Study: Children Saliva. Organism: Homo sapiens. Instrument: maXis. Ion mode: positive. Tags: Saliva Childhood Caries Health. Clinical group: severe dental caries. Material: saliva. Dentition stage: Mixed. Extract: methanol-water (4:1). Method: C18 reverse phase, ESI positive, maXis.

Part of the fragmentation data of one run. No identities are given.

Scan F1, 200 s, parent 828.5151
133.064;4%
133.086;17%
134.075;6%
177.113;21%
226.104;6%
266.146;5%
384.937;5%
449.064;5%
485.287;5%
664.961;4%
811.508;9%
812.511;7%
813.490;9%
828.525;100%

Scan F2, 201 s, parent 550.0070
115.959;94%
195.083;14%
303.035;19%
360.012;18%
421.861;18%
455.230;16%
508.969;14%
519.042;19%
526.500;16%
526.998;100%
527.490;43%
527.980;15%
538.495;23%
539.499;36%

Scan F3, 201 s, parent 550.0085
113.965;18%
115.958;40%
279.951;18%
321.938;20%
389.394;14%
433.949;15%
453.940;18%
525.955;14%
526.992;100%
527.493;14%
528.495;17%
538.001;13%
538.502;56%
539.013;36%

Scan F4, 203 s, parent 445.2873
89.059;36%
108.043;16%
133.085;100%
134.089;18%
177.110;82%
199.124;18%
243.159;27%
265.165;17%
327.208;14%
428.268;55%
428.754;26%
436.783;46%
437.275;27%
445.290;14%

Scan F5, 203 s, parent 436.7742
89.056;27%
102.066;23%
133.087;100%
144.076;16%
177.106;34%
180.987;17%
243.147;29%
265.164;25%
287.687;15%
378.217;15%
406.744;22%
428.271;26%
429.299;15%
436.771;22%

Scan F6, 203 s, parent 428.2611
89.059;98%
90.062;17%
117.092;16%
124.078;22%
133.086;100%
157.998;15%
177.112;71%
221.136;24%
222.142;12%
235.879;14%
243.153;37%
257.140;13%
353.212;13%
422.933;13%

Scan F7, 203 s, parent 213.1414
111.035;9%
125.982;11%
130.046;7%
131.928;21%
143.067;10%
145.053;9%
167.011;14%
170.963;8%
172.956;19%
190.964;10%
195.129;24%
196.956;7%
197.132;7%
213.141;100%

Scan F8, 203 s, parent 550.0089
113.961;12%
115.961;25%
137.129;11%
226.917;13%
275.153;16%
299.272;13%
346.220;13%
459.867;11%
463.061;13%
526.000;19%
526.991;100%
527.500;40%
528.005;14%
538.498;32%

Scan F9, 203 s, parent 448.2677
133.059;33%
133.088;100%
133.129;25%
144.075;21%
177.115;50%
188.105;24%
243.160;19%
254.144;22%
274.166;23%
298.680;24%
386.997;21%
437.274;44%
437.777;20%
439.252;63%

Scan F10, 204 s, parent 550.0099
115.961;27%
175.988;17%
238.959;13%
254.913;20%
261.955;13%
293.173;15%
432.935;17%
507.078;14%
526.995;100%
527.492;55%
527.989;13%
528.215;13%
538.501;28%
539.520;33%

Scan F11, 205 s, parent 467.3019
89.060;51%
133.086;63%
177.110;24%
190.113;21%
221.142;22%
265.163;67%
283.175;32%
317.706;26%
362.220;24%
450.277;43%
450.779;42%
458.789;100%
459.289;22%
467.295;41%

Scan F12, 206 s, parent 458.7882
89.059;57%
125.127;21%
133.086;100%
155.099;27%
177.117;40%
203.120;28%
209.140;20%
221.141;53%
243.150;35%
265.166;46%
296.878;20%
400.969;26%
450.268;22%
450.776;31%

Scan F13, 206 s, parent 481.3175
113.032;77%
160.898;44%
177.114;100%
261.038;64%
265.165;46%
290.839;44%
299.074;48%
313.160;47%
316.907;53%
333.072;88%
346.247;55%
347.095;65%
362.054;52%
450.792;88%

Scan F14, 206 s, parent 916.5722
229.927;39%
299.929;26%
311.084;22%
336.097;19%
369.033;27%
487.878;33%
563.967;20%
565.961;41%
675.980;25%
686.367;26%
702.903;20%
789.995;100%
878.022;21%
916.566;58%

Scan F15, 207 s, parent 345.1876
103.040;6%
163.076;36%
177.088;70%
178.089;16%
191.107;6%
207.098;100%
208.103;10%
225.030;6%
239.126;29%
253.141;7%
269.132;34%
283.152;9%
284.134;6%
327.033;5%

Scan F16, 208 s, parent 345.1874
163.075;19%
164.075;17%
169.101;13%
174.952;11%
177.087;97%
207.100;100%
208.102;19%
239.134;16%
242.001;19%
269.134;50%
270.141;21%
283.152;22%
290.021;13%
320.880;11%

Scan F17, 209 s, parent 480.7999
89.058;28%
133.085;58%
160.987;49%
175.088;25%
177.112;31%
194.049;34%
221.139;35%
239.150;36%
243.147;100%
300.201;57%
337.904;31%
416.836;26%
417.117;35%
472.287;56%

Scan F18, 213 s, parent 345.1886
100.075;23%
163.072;100%
164.075;35%
177.088;30%
207.101;59%
209.112;25%
226.822;20%
239.126;81%
258.969;23%
269.133;30%
270.138;18%
287.150;18%
311.885;16%
315.995;20%

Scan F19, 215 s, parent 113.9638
90.946;13%
95.064;15%
100.943;21%
108.957;13%
113.965;100%

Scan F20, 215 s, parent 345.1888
96.041;23%
138.098;24%
160.930;21%
163.071;44%
177.089;52%
203.028;25%
207.101;61%
240.991;19%
245.022;20%
269.136;100%
283.147;19%
298.032;23%
308.112;28%
315.980;24%

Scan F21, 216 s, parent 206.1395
88.038;19%
143.884;15%
165.933;25%
173.002;9%
177.086;22%
188.120;14%
206.140;100%

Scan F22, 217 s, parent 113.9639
84.945;20%
90.949;20%
113.965;100%

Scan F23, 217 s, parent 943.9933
199.996;6%
394.800;10%
432.007;6%
446.046;14%
536.065;11%
610.592;7%
622.032;6%
658.879;6%
696.554;11%
877.242;3%
887.003;7%
921.989;11%
943.993;100%

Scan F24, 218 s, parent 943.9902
319.951;8%
323.033;11%
390.077;8%
480.824;11%
504.093;15%
504.657;9%
566.371;12%
695.776;8%
744.944;10%
790.012;9%
800.964;13%
810.061;9%
859.842;11%
943.981;100%

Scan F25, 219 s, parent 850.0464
245.940;16%
248.917;14%
319.937;13%
330.784;12%
371.940;15%
411.886;13%
563.957;13%
565.957;16%
622.110;11%
630.817;15%
655.995;22%
808.003;100%
809.014;44%
850.051;84%

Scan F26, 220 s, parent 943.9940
208.094;16%
217.091;17%
221.140;12%
347.951;21%
370.041;19%
579.289;12%
626.770;12%
644.022;13%
794.648;22%
852.589;16%
883.556;21%
919.708;14%
921.990;16%
943.996;100%

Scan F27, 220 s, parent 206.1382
102.055;16%
122.966;18%
146.963;12%
172.040;11%
176.986;10%
206.141;100%

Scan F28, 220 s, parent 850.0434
227.929;6%
236.959;6%
325.774;6%
327.989;6%
411.948;5%
430.922;8%
454.833;8%
563.969;11%
675.962;6%
711.927;6%
732.064;6%
808.002;100%
809.012;11%
850.048;33%

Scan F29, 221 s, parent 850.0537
226.141;8%
244.881;8%
297.207;8%
298.114;10%
336.875;7%
543.947;14%
639.130;8%
675.979;20%
711.018;8%
808.011;100%
809.000;9%
810.019;12%
847.670;8%
850.058;50%

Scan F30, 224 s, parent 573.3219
151.083;11%
163.073;16%
165.086;33%
177.088;74%
195.103;22%
207.100;90%
208.096;21%
274.853;12%
283.149;100%
284.154;46%
299.864;12%
301.165;13%
315.176;88%
541.300;33%

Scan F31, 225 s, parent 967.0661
677.977;8%
789.991;13%
922.011;100%
923.012;22%

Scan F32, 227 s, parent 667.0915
194.101;10%
240.910;11%
267.945;12%
297.019;8%
313.949;9%
326.110;9%
353.959;8%
415.980;9%
498.009;10%
502.462;8%
540.007;15%
602.014;11%
622.020;100%
623.034;31%

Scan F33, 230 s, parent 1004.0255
356.847;14%
357.895;10%
428.083;16%
533.011;14%
568.891;12%
628.691;13%
714.946;10%
745.936;11%
769.046;13%
850.432;11%
904.354;11%
943.995;100%
945.000;21%
945.096;12%

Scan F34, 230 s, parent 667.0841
244.846;8%
269.927;12%
291.938;16%
331.963;8%
355.238;11%
377.003;9%
391.279;10%
411.105;9%
456.004;9%
481.804;8%
616.996;12%
622.027;100%
622.715;9%
623.030;51%

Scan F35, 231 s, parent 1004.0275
166.096;18%
339.280;20%
351.108;15%
364.055;25%
433.940;16%
487.839;16%
687.497;30%
833.657;18%
906.675;23%
934.711;17%
942.058;17%
943.999;100%
945.003;16%
1000.869;18%

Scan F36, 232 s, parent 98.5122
77.997;19%
80.970;75%
82.998;82%
87.004;100%
90.946;79%

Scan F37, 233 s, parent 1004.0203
182.042;22%
253.863;17%
260.057;20%
484.852;26%
505.149;25%
677.982;18%
770.192;18%
780.751;22%
892.217;31%
921.960;25%
944.004;100%
944.993;18%
945.301;17%
946.036;24%

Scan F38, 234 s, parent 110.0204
77.999;11%
86.006;11%
87.002;22%
87.051;5%
96.010;26%
98.006;14%
99.014;33%
110.021;100%

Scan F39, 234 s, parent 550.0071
115.957;26%
133.974;14%
166.025;14%
321.926;13%
340.228;15%
362.022;13%
369.886;14%
426.336;16%
526.000;14%
526.999;100%
527.482;22%
528.025;15%
532.001;13%
538.496;49%

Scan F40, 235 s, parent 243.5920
83.085;22%
148.935;15%
149.059;17%
177.089;100%
178.099;19%
181.010;18%
182.015;11%
194.991;25%
207.098;39%
208.078;14%
225.081;15%
233.109;49%

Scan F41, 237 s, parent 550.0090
113.966;11%
115.962;39%
175.979;14%
303.024;11%
321.932;11%
411.497;13%
433.474;12%
482.482;15%
525.998;18%
526.990;100%
527.490;21%
527.989;13%
538.501;42%
538.992;20%

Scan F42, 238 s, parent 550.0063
115.959;13%
133.969;15%
166.943;17%
187.036;10%
229.919;12%
250.917;12%
321.927;18%
365.872;14%
396.431;13%
476.521;10%
517.994;11%
526.008;13%
526.994;100%
538.498;11%

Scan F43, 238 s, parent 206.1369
86.022;30%
125.983;22%
170.116;16%
179.143;21%
188.129;21%
195.908;14%
206.139;100%

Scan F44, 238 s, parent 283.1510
167.091;5%
183.174;6%
193.137;5%
219.038;5%
224.201;100%
225.204;29%
232.036;5%
235.033;6%
239.149;7%
265.260;6%

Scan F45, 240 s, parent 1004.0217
290.965;18%
488.878;14%
494.490;15%
675.285;17%
676.716;16%
692.246;15%
812.470;18%
859.817;18%
930.757;15%
943.922;17%
943.993;100%
944.107;18%
945.019;24%
996.786;21%

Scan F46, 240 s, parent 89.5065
78.000;22%
82.994;16%
87.004;100%

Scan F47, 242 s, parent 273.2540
87.082;26%
129.054;23%
150.966;15%
159.063;21%
166.992;26%
201.194;25%
212.199;100%
213.204;20%
220.016;22%
233.076;19%
240.898;17%
248.964;27%
255.229;20%
273.254;64%

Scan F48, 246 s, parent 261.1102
127.039;9%
155.018;7%
162.060;8%
178.908;4%
183.171;6%
219.009;6%
221.080;8%
225.119;11%
261.110;100%

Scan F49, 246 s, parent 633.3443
163.073;73%
177.085;38%
195.097;28%
207.098;94%
225.109;23%
239.127;34%
283.149;100%
301.167;17%
315.176;94%
345.188;17%
374.983;17%
539.284;18%
602.317;21%
615.323;21%

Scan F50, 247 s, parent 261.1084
147.115;14%
157.140;4%
176.121;14%
176.934;15%
178.952;6%
196.925;21%
236.989;12%
248.858;19%
261.109;100%

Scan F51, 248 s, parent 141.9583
97.967;67%
99.945;7%
113.964;70%
114.959;18%
132.971;18%
141.958;100%

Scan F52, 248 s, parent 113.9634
100.940;10%
111.995;10%
113.965;100%

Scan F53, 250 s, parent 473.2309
173.936;14%
226.954;13%
228.956;12%
234.947;14%
250.016;15%
258.053;14%
259.768;14%
265.842;16%
279.057;14%
306.892;14%
326.165;24%
332.877;28%
335.177;14%
473.234;100%

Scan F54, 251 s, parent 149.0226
88.016;15%
93.068;18%
108.912;11%
119.083;22%
131.934;19%
132.002;11%
140.947;16%
149.025;100%

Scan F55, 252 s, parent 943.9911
269.003;12%
622.020;4%
707.300;9%
787.541;3%
791.868;5%
823.312;7%
883.910;9%
891.585;9%
896.067;7%
905.724;7%
922.009;8%
924.695;8%
943.992;100%

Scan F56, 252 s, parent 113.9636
87.045;9%
113.964;100%

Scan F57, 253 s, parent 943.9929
250.876;9%
345.130;9%
428.833;9%
455.705;9%
519.165;9%
544.675;12%
620.920;9%
647.406;10%
678.978;9%
755.562;10%
858.152;11%
875.485;15%
882.580;12%
943.998;100%

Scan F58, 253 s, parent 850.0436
348.977;17%
371.838;10%
543.957;9%
575.174;9%
655.981;8%
675.994;11%
676.979;12%
708.551;9%
721.823;8%
760.171;10%
808.009;100%
809.008;17%
818.206;12%
850.044;32%

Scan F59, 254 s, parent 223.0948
97.977;36%
114.985;36%
124.959;22%
141.940;19%
141.964;43%
149.023;100%
150.028;32%
159.968;50%
179.040;30%
182.928;25%
182.959;44%
182.982;57%
200.972;19%

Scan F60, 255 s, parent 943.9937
256.935;10%
257.023;8%
292.862;9%
351.128;11%
437.286;10%
489.841;8%
582.479;9%
627.931;8%
683.977;9%
687.774;12%
707.730;11%
854.735;7%
942.277;7%
943.997;100%

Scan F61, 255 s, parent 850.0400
298.908;6%
360.936;9%
368.971;6%
372.982;5%
466.972;6%
655.983;11%
675.982;7%
733.808;7%
737.520;6%
792.534;8%
808.000;100%
809.032;12%
810.005;6%
850.051;24%

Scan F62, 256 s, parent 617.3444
165.088;42%
177.090;45%
178.093;17%
195.098;33%
207.097;62%
223.134;11%
253.142;13%
271.146;37%
272.157;11%
283.154;51%
359.207;33%
505.360;12%
585.319;100%
586.320;51%

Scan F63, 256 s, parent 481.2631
175.983;13%
177.085;47%
207.096;100%
222.996;12%
228.181;12%
253.143;18%
283.154;50%
284.143;13%
304.143;13%
329.195;33%
343.165;18%
359.202;85%
389.219;17%
425.523;12%

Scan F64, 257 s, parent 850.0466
245.939;9%
246.915;12%
248.914;9%
469.975;11%
544.831;8%
544.971;8%
552.002;10%
583.959;8%
618.404;11%
621.450;12%
675.968;24%
807.997;100%
808.996;24%
850.041;29%

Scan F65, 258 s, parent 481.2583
177.087;50%
207.096;68%
208.098;31%
210.106;17%
253.140;48%
254.144;16%
267.118;36%
283.148;37%
308.785;22%
329.192;26%
359.204;100%
360.881;16%
396.993;22%
479.150;18%

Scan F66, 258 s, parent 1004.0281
288.801;15%
325.029;13%
378.841;12%
381.973;15%
563.905;20%
594.800;18%
604.173;18%
639.609;11%
656.548;12%
677.976;12%
774.914;10%
813.730;15%
922.988;17%
943.998;100%

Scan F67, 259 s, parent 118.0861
103.950;14%
105.870;4%
118.084;100%

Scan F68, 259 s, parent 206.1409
102.061;13%
167.015;13%
170.124;10%
206.140;100%

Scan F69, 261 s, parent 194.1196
123.029;5%
135.048;11%
138.065;16%
151.963;10%
160.999;13%
180.975;16%
194.118;100%

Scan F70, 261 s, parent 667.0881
269.931;11%
297.007;12%
326.847;12%
340.943;11%
345.902;11%
363.819;12%
364.025;14%
475.986;11%
558.016;24%
615.413;10%
622.038;100%
622.117;12%
623.032;26%
642.752;12%

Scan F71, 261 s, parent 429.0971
128.967;19%
133.097;23%
150.026;23%
167.014;41%
179.007;21%
182.036;18%
187.027;17%
211.176;25%
229.069;22%
248.944;18%
344.958;27%
369.065;18%
405.872;22%
429.092;100%

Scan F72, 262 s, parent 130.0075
86.014;4%
113.055;30%
120.023;44%
130.011;100%

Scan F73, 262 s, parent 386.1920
109.026;14%
117.092;11%
157.168;53%
158.173;23%
159.971;14%
183.147;13%
187.965;9%
203.070;11%
207.173;16%
224.081;9%
319.098;8%
343.057;9%
365.106;11%
386.192;100%

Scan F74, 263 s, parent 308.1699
133.956;16%
151.031;17%
163.077;19%
177.086;100%
189.085;16%
194.143;20%
196.094;19%
207.095;24%
208.116;16%
223.111;19%
239.125;18%
243.121;17%
247.892;16%
283.145;18%

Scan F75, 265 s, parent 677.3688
163.074;41%
177.085;60%
207.097;66%
239.128;51%
283.152;75%
315.183;55%
359.199;40%
551.277;30%
552.282;35%
583.318;49%
598.917;27%
613.316;50%
615.325;51%
645.337;100%

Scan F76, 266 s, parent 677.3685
163.076;42%
177.088;46%
195.102;41%
207.097;82%
269.135;37%
283.149;100%
315.185;40%
345.193;64%
359.198;37%
416.195;30%
583.309;50%
613.320;30%
615.336;47%
645.329;29%

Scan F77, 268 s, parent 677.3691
163.073;85%
177.088;100%
195.098;37%
207.097;75%
239.127;79%
283.148;88%
329.192;52%
445.206;37%
521.269;44%
551.271;62%
583.303;52%
613.329;42%
638.534;37%
645.348;68%

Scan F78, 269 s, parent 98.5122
87.003;12%
89.505;46%
98.513;100%

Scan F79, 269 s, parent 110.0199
77.997;10%
82.995;9%
87.004;20%
90.958;5%
96.011;9%
98.014;13%
99.014;34%
99.048;3%
99.936;5%
110.020;100%

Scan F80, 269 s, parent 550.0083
115.959;63%
131.982;36%
161.032;29%
184.950;36%
229.918;32%
375.213;27%
409.981;29%
493.788;25%
525.990;27%
526.997;100%
527.506;37%
527.998;25%
537.506;34%
538.522;49%

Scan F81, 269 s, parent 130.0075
113.073;53%
113.093;57%
115.974;57%
130.007;100%

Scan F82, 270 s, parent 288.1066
89.958;26%
156.868;24%
190.120;22%
221.095;23%
222.101;27%
224.923;18%
227.198;18%
239.112;24%
246.857;28%
264.868;20%
265.066;17%
268.101;27%
284.867;34%
288.102;100%

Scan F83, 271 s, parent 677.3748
207.101;77%
239.129;37%
283.152;100%
333.185;29%
345.188;48%
347.205;33%
359.200;28%
425.216;30%
446.218;29%
462.392;38%
505.244;33%
554.171;37%
613.332;33%
645.342;70%

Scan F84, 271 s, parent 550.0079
95.010;16%
115.957;26%
183.947;16%
298.026;13%
315.061;13%
431.504;14%
526.997;100%
527.496;32%
528.995;15%
538.500;83%
539.011;39%
539.503;13%
541.023;13%
550.005;23%

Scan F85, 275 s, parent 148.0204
105.954;22%
120.101;57%
121.028;55%
123.939;20%
123.964;100%
130.005;41%
145.993;24%

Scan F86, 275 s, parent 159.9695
76.928;31%
97.968;41%
103.095;36%
116.971;40%
117.980;31%
125.959;23%
128.955;63%
135.955;38%
137.035;32%
141.957;100%
149.028;32%
153.990;45%
159.968;29%

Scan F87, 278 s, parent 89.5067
77.999;80%
87.004;100%
89.509;38%

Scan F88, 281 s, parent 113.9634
90.945;8%
91.000;12%
113.963;100%

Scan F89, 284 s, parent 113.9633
99.004;8%
113.965;100%

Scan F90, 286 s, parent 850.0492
96.090;14%
236.960;24%
299.923;15%
447.966;14%
563.968;17%
655.980;12%
675.971;21%
696.006;12%
720.915;12%
807.999;100%
809.016;26%
810.002;26%
847.658;12%
850.060;57%

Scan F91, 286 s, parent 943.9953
217.182;21%
220.008;19%
316.160;16%
455.822;15%
457.192;15%
481.912;16%
573.109;24%
645.240;15%
676.941;25%
783.264;14%
849.169;18%
877.066;16%
914.945;16%
944.002;100%
